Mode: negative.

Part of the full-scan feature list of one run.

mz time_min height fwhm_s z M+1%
360.721 0.10 4.7e1 9 - -
302.776 0.20 7.1e1 12 - -
362.713 0.20 4.1e1 10 - -
305.780 0.22 6.2e1 7 - -
298.788 0.27 3.6e1 12 - -
308.773 0.34 6.4e1 11 - -
250.934 0.34 4.8e1 10 - -
246.932 0.36 4.1e1 24 - -
301.779 0.37 4.6e1 18 - -
310.774 0.41 4.5e1 19 - -
306.775 0.43 7.1e1 29 - -
250.938 0.46 4.6e1 19 - -
298.782 0.46 4.3e1 10 - -
307.778 0.51 5.5e1 33 - -
360.712 0.53 3.8e1 8 - -
302.779 0.63 8.5e1 23 - -
248.931 0.63 5.6e1 30 - -
250.934 0.63 5.1e1 8 - -
262.927 0.70 6.9e1 5 - -
652.798 0.71 1.7e2 4 - -
766.770 0.71 1.6e2 4 - -
620.836 0.71 1.1e2 4 - -
880.748 0.71 1.0e2 4 - -
568.814 0.71 7.1e1 4 - -
637.820 0.71 6.5e1 4 - -
304.903 0.73 1.1e3 6 - -
402.906 0.73 1.1e3 5 1 36
418.882 0.73 1.1e3 5 1 26
532.861 0.73 1.1e3 5 1 36
434.860 0.73 7.7e2 5 - -
274.950 0.73 7.4e2 5 1 23
516.883 0.73 7.3e2 4 1 48
273.954 0.73 6.4e2 5 - -
792.773 0.73 6.3e2 4 1 41
808.749 0.73 5.4e2 4 - -
564.816 0.73 4.9e2 5 - -
776.793 0.73 4.2e2 4 1 58
646.839 0.73 3.8e2 4 - -
906.754 0.73 3.3e2 4 - -
386.930 0.73 3.3e2 4 - -
1052.682 0.73 2.7e2 4 - -
664.816 0.73 2.7e2 4 - -
663.817 0.73 2.7e2 4 - -
648.838 0.73 2.1e2 4 - -
824.724 0.73 2.0e2 4 - -
890.767 0.73 1.6e2 4 - -
305.912 0.73 1.2e2 4 - -
1023.724 0.73 8.4e1 4 - -
1328.570 0.73 7.7e1 4 - -
292.925 0.73 7.5e1 5 - -
288.924 0.75 1.4e3 5 - -
174.948 0.75 6.5e2 7 - -
289.932 0.75 4.0e2 5 - -
290.931 0.75 3.9e2 5 - -
146.955 0.75 2.4e2 6 - -
158.972 0.77 5.7e2 7 - -
160.972 0.77 1.4e2 5 - -
159.975 0.77 1.4e2 6 - -
333.050 0.83 2.9e2 6 - -
602.991 0.85 1.5e2 8 - -
146.042 0.85 7.7e1 3 - -
107.990 0.85 6.1e1 5 - -
565.033 0.87 4.7e2 7 - -
165.035 0.87 6.9e1 4 - -
225.919 0.88 1.4e2 5 - -
243.892 0.90 2.9e2 5 - -
245.889 0.90 1.5e2 4 - -
606.056 0.90 1.4e2 6 - -
257.889 0.90 9.7e1 7 - -
209.942 0.90 6.6e1 4 - -
404.095 0.92 2.6e2 5 - -
161.883 0.92 5.2e1 7 - -
566.141 0.92 4.8e1 4 - -
341.098 0.94 8.7e2 4 - -
323.020 0.94 3.9e1 7 - -
625.968 0.95 4.3e2 13 - -
608.004 0.95 2.7e2 6 - -
1063.004 0.95 1.4e2 3 - -
611.967 0.95 1.1e2 7 - -
436.926 0.95 1.1e2 4 - -
1100.962 0.95 9.6e1 5 - -
258.890 0.95 8.2e1 15 - -
592.026 0.95 8.0e1 6 - -
604.994 0.95 6.3e1 5 - -
622.962 0.95 5.1e1 7 - -
133.008 0.97 4.6e2 11 - -
114.999 0.97 3.1e2 13 - -
216.898 0.97 2.9e2 14 - -
627.963 0.97 2.4e2 12 1 29
213.898 0.97 2.0e2 14 - -
214.898 0.97 2.0e2 14 - -
210.900 0.97 1.8e2 14 - -
218.901 0.97 1.4e2 13 - -
797.932 0.97 9.4e1 8 1 32
394.905 0.97 8.3e1 7 - -
100.964 0.99 2.1e2 13 - -
196.966 0.99 1.1e2 12 - -
322.948 0.99 9.8e1 5 - -
360.901 0.99 8.3e1 7 - -
246.932 0.99 3.7e1 8 - -
